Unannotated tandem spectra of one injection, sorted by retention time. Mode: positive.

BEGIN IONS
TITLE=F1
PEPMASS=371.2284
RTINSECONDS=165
160.9869 55
163.9570 61
177.1672 81
185.0260 62
229.9588 42
247.8883 57
258.9779 100
265.1532 47
270.9749 45
271.9244 49
273.1113 40
275.9503 48
280.9686 32
281.9842 51
289.0885 43
290.0956 59
290.9810 36
294.9808 86
309.9559 63
319.9951 87
328.1844 87
329.9622 75
331.2174 62
331.9435 54
355.1909 59
END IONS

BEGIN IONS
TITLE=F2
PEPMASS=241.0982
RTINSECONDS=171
136.9337 5
138.0149 3
155.0733 6
167.9849 8
169.0504 7
169.0693 9
172.0994 8
177.9080 6
179.0723 8
181.0571 8
181.0763 24
182.0867 52
183.0796 4
184.0937 5
188.0494 2
209.0780 4
210.0835 7
223.1338 7
241.0967 100
END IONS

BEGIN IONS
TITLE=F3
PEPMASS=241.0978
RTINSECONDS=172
153.0737 10
181.0825 21
182.0868 24
202.9019 7
209.0714 13
225.0630 7
241.0945 100
END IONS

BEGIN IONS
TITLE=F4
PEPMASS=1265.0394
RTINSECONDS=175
271.1426 14
382.9045 17
541.2528 10
545.0118 9
574.7717 15
594.0058 9
608.9217 6
609.0631 12
623.2523 11
643.1371 5
644.0168 100
644.1863 6
645.0211 13
645.0833 15
646.0253 10
674.9903 14
779.1324 7
785.9233 9
855.9355 17
967.1776 11
1030.1969 6
1076.1893 16
1086.7286 10
1086.9479 9
1093.9651 10
1123.6526 6
1132.3591 11
END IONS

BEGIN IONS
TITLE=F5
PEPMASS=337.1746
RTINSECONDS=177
110.0619 13
137.0583 13
144.0075 11
144.1019 100
145.1028 21
148.0739 6
184.0019 10
191.9612 5
200.0136 11
206.0194 6
244.1335 7
247.1203 8
274.1258 10
277.0779 9
309.1355 5
END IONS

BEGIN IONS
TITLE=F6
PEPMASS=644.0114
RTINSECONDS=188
137.0849 16
166.0534 9
257.1839 10
281.0855 9
288.9233 10
290.9899 16
310.9990 6
311.9592 10
330.9953 13
354.8958 8
383.0564 10
416.2430 6
432.9683 8
450.0616 6
455.9861 22
489.7000 14
493.1902 8
493.9231 11
501.1888 5
510.5903 12
517.9958 9
522.0051 15
538.0111 18
542.0059 15
543.7472 5
562.0024 8
582.0136 9
601.5458 7
602.0175 100
603.0286 11
604.8789 4
617.9681 8
619.9565 4
639.9569 6
644.0159 71
END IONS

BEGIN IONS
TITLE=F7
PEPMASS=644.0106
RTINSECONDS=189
165.9441 11
191.9574 7
213.0959 10
256.9554 10
285.1789 10
320.1815 13
321.2001 8
357.1396 12
382.2068 8
385.0672 9
404.7807 12
409.1079 10
424.1499 18
433.9971 8
437.9315 9
455.9851 11
459.9655 15
502.0251 10
509.1583 10
517.9997 18
518.0623 10
538.0243 15
539.1967 8
540.0037 14
541.0373 9
579.1114 7
582.0023 8
586.9404 9
590.2420 11
601.9708 10
602.0197 94
604.0259 8
619.9548 20
640.0218 13
640.9763 22
644.0092 100
END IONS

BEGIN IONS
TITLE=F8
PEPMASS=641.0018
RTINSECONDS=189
130.0676 5
213.1189 4
217.1201 7
281.0619 5
291.1553 4
299.9916 7
310.9288 4
310.9901 4
311.2818 5
354.1505 6
373.9535 6
402.0605 5
403.2579 4
421.1538 5
453.9941 4
455.9871 4
470.1563 4
519.9886 5
523.1313 7
535.0974 4
540.0065 3
549.9801 4
561.7045 7
582.0039 4
583.0182 3
601.9493 5
602.0266 100
603.0316 20
604.0243 3
605.0754 4
610.1934 4
622.0004 3
622.0361 6
630.9966 5
637.2359 3
641.0084 12
END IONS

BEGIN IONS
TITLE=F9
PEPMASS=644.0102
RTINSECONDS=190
128.9538 11
201.9653 9
216.1311 9
282.8953 10
307.9506 6
308.0434 8
317.0984 12
330.8567 11
331.9554 9
343.9482 15
374.0468 11
375.9668 9
415.9964 16
428.2188 7
442.0208 7
442.0705 13
462.0707 10
477.9890 7
505.9869 6
518.0104 19
519.0203 7
537.9988 10
562.0060 12
565.1381 11
582.0173 13
602.0204 77
603.0213 9
604.3118 9
617.9427 10
618.7031 9
619.9576 10
621.1329 7
621.9937 6
626.9791 10
637.9756 16
644.0081 100
END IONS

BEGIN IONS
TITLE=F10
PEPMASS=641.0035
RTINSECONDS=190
254.0833 4
309.3189 5
310.8805 5
329.0023 9
352.8365 5
359.1885 5
393.9926 9
416.2486 6
422.1892 6
426.6942 4
429.2417 4
430.8918 5
433.0173 5
454.7125 5
467.0537 5
481.1677 6
518.0099 7
533.8383 5
540.0097 16
546.6248 5
559.0319 8
562.0110 8
577.3447 10
597.9432 8
602.0268 100
602.1569 6
603.0294 17
604.0248 6
619.9745 7
622.0317 5
630.9990 14
637.9794 11
641.0086 17
END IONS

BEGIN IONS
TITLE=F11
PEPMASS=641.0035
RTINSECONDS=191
147.9513 8
169.1013 8
230.0792 7
300.9846 8
318.9953 7
364.1238 6
367.0108 6
370.2060 5
374.7844 4
377.1065 5
395.0648 6
404.9946 6
411.9782 7
412.9558 5
413.9825 5
444.2228 8
455.9727 9
477.9870 5
499.9781 6
500.0204 7
514.0938 5
518.9111 8
538.0079 9
538.8571 5
540.0216 12
560.9769 6
571.0006 6
582.0256 6
593.1049 5
602.0224 100
602.1172 6
603.0283 25
609.1733 5
619.9582 7
622.0159 5
637.9780 8
END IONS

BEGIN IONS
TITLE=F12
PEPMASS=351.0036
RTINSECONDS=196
110.0372 8
117.0730 8
158.1169 100
159.1129 8
177.1242 15
185.0984 10
214.1008 9
242.1976 10
248.8940 6
298.0667 5
299.7647 4
321.9822 12
349.1086 15
END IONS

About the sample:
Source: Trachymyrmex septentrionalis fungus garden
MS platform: maXis
Preparation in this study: Fungus garden extracted with DCM:MeOH 2:1; UPLC on Kinetex 1.7 um C18 column (50x2.1 mm) with maXis Q-TOF (Bruker) ESI MS/MS.
Run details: method: C18 UHPLC, maXis Q-TOF ESI; material: fungus garden; extract: DCM:MeOH 2:1
Dataset: 20180213 NSF FGA metadata MassIVE
Tags: Fungus-growing Ants, Trachymyrmex septentrionalis
MassIVE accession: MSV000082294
